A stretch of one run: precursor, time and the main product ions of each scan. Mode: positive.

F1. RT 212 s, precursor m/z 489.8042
[229.167,9999]
[340.177,7172]
[226.130,7079]
[173.139,6083]
[326.222,5414]
[70.074,2614]
[453.264,2517]
[86.105,1936]
[341.179,1660]
[198.135,1588]
[230.169,1535]
[425.269,1428]
[327.224,1288]
[243.120,1240]
[312.180,997]
[227.132,778]
[115.096,772]
[201.135,762]
[174.143,717]
[437.234,657]
[323.151,586]
[116.080,577]
[408.242,570]
[454.262,566]
[183.160,507]
[226.097,503]
[426.269,502]
[126.064,467]

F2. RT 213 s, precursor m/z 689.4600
[229.167,9999]
[251.163,4621]
[223.167,3786]
[689.460,3481]
[439.310,2441]
[183.160,1720]
[211.156,1709]
[110.080,1614]
[461.306,1554]
[230.170,1269]
[326.223,842]
[249.112,829]
[70.075,688]
[440.312,682]
[252.165,651]
[362.199,622]
[344.196,581]
[178.143,556]
[462.309,453]
[217.144,447]
[245.139,439]
[364.249,431]
[572.339,424]
[155.092,415]
[244.142,407]
[227.115,384]
[230.126,377]
[342.253,370]

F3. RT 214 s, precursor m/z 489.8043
[229.166,9999]
[340.176,7016]
[226.130,5961]
[326.222,5576]
[173.139,5483]
[70.075,3010]
[453.264,2342]
[86.106,2053]
[230.170,1687]
[425.267,1489]
[198.135,1328]
[341.178,1326]
[327.224,1312]
[243.121,1245]
[116.079,1046]
[115.096,970]
[203.113,965]
[454.265,952]
[227.133,859]
[312.181,823]
[247.168,812]
[183.159,782]
[174.142,766]
[134.081,715]
[201.134,713]
[226.095,685]
[323.151,648]
[437.232,646]

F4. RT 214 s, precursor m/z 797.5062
[797.506,9999]
[567.336,4819]
[325.202,2966]
[680.422,2815]
[226.131,2751]
[468.264,2744]
[438.288,2274]
[339.218,1946]
[568.338,1599]
[698.433,1506]
[197.139,1427]
[229.166,1333]
[681.425,1192]
[581.351,1143]
[230.126,1063]
[101.080,925]
[169.144,913]
[410.294,755]
[439.284,739]
[469.267,737]
[652.427,699]
[243.148,643]
[371.208,638]
[539.337,613]
[467.269,557]
[699.439,554]
[354.182,531]
[215.151,527]

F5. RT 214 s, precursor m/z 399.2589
[226.130,9999]
[329.140,5678]
[86.105,5043]
[198.135,3408]
[70.073,3313]
[169.143,3095]
[197.138,2849]
[110.080,2829]
[339.216,2746]
[72.090,2712]
[325.201,2514]
[115.097,2263]
[130.073,2256]
[84.053,2189]
[116.081,2052]
[101.081,2018]
[227.137,1200]
[118.095,1166]
[229.171,1166]
[102.084,1138]
[307.192,1131]
[330.144,1097]
[87.108,1077]
[224.148,1016]
[214.165,1009]
[120.093,954]
[239.128,954]
[233.151,927]

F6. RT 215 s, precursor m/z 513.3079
[245.128,9999]
[342.197,3991]
[455.284,3928]
[171.160,3210]
[217.146,2318]
[120.090,2313]
[427.288,1942]
[472.312,1725]
[246.131,1465]
[70.075,1413]
[195.124,1352]
[358.229,1256]
[456.288,1228]
[343.200,995]
[199.156,933]
[486.290,826]
[126.065,795]
[227.115,692]
[167.129,682]
[209.104,675]
[72.090,674]
[473.315,593]
[428.292,580]
[148.071,578]
[84.054,542]
[181.108,534]
[355.177,525]
[375.255,496]

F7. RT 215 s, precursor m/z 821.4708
[437.222,9999]
[215.151,8915]
[409.226,4887]
[550.309,4553]
[169.144,4360]
[272.174,4284]
[338.150,4104]
[385.262,3581]
[607.333,3347]
[581.389,2649]
[438.225,2440]
[551.312,1507]
[155.092,1301]
[608.335,1207]
[367.250,1175]
[410.229,1149]
[216.154,1001]
[197.140,998]
[582.392,947]
[386.265,856]
[310.227,828]
[522.313,817]
[339.153,702]
[273.177,640]
[821.471,580]
[127.096,464]
[170.147,464]
[70.074,443]

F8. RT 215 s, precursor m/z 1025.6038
[827.462,9999]
[1025.606,6557]
[828.464,4416]
[781.491,3938]
[583.347,3100]
[782.494,1809]
[829.467,1112]
[584.350,1045]
[455.284,948]
[653.427,800]
[342.197,676]
[373.188,490]
[783.497,460]
[245.127,441]
[654.430,373]
[682.419,372]
[555.352,336]
[472.311,313]

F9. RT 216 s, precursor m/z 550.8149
[230.126,9999]
[337.239,4172]
[136.086,3552]
[155.092,2954]
[365.235,2486]
[183.161,2363]
[217.146,2095]
[235.157,2057]
[213.099,1737]
[70.075,1655]
[245.141,1650]
[252.147,1618]
[231.129,1317]
[263.153,1069]
[399.221,1054]
[338.242,1001]
[133.071,855]
[240.183,806]
[366.237,510]
[218.148,381]
[137.088,376]
[211.156,359]
[236.159,355]
[120.090,349]
[156.095,348]
[360.207,340]
[116.080,335]
[127.096,335]

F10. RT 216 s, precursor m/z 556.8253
[230.126,9999]
[263.153,8676]
[360.208,8412]
[229.166,4494]
[70.075,4406]
[217.145,4167]
[136.085,3921]
[245.141,3755]
[337.241,3637]
[365.234,2771]
[120.090,2666]
[183.161,2563]
[171.159,2438]
[215.151,2435]
[326.223,2429]
[332.160,2422]
[342.197,2406]
[455.285,2375]
[116.080,2368]
[86.105,2331]
[155.092,2079]
[227.115,1850]
[199.119,1758]
[211.157,1754]
[361.211,1742]
[235.155,1716]
[213.098,1656]
[226.167,1649]

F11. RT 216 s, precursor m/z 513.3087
[245.128,9999]
[342.197,4384]
[455.285,4013]
[171.160,3415]
[120.091,2746]
[217.146,2727]
[427.289,1994]
[472.312,1809]
[70.075,1767]
[195.124,1556]
[246.132,1468]
[358.229,1338]
[456.288,1327]
[343.200,1062]
[72.090,917]
[199.156,912]
[126.065,858]
[486.292,825]
[209.104,783]
[167.129,752]
[227.115,702]
[84.054,663]
[428.292,603]
[473.314,594]
[181.108,587]
[148.071,577]
[355.178,545]
[375.257,534]

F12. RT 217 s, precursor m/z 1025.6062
[827.462,9999]
[1025.607,5751]
[828.466,4384]
[781.491,3820]
[583.347,3210]
[782.494,1742]
[829.468,1089]
[584.350,1045]
[455.284,1000]
[653.428,809]
[342.197,705]
[245.127,466]
[373.188,456]
[682.419,435]
[783.498,431]
[654.430,362]
[555.352,341]
[472.311,319]
[486.289,317]

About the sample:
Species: Staphylococcus aureus
Instrument: maXis
Preparation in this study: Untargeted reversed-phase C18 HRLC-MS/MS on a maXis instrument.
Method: RP-C18 untargeted LC-MS/MS, maXis
Medium: RPMI
Dataset: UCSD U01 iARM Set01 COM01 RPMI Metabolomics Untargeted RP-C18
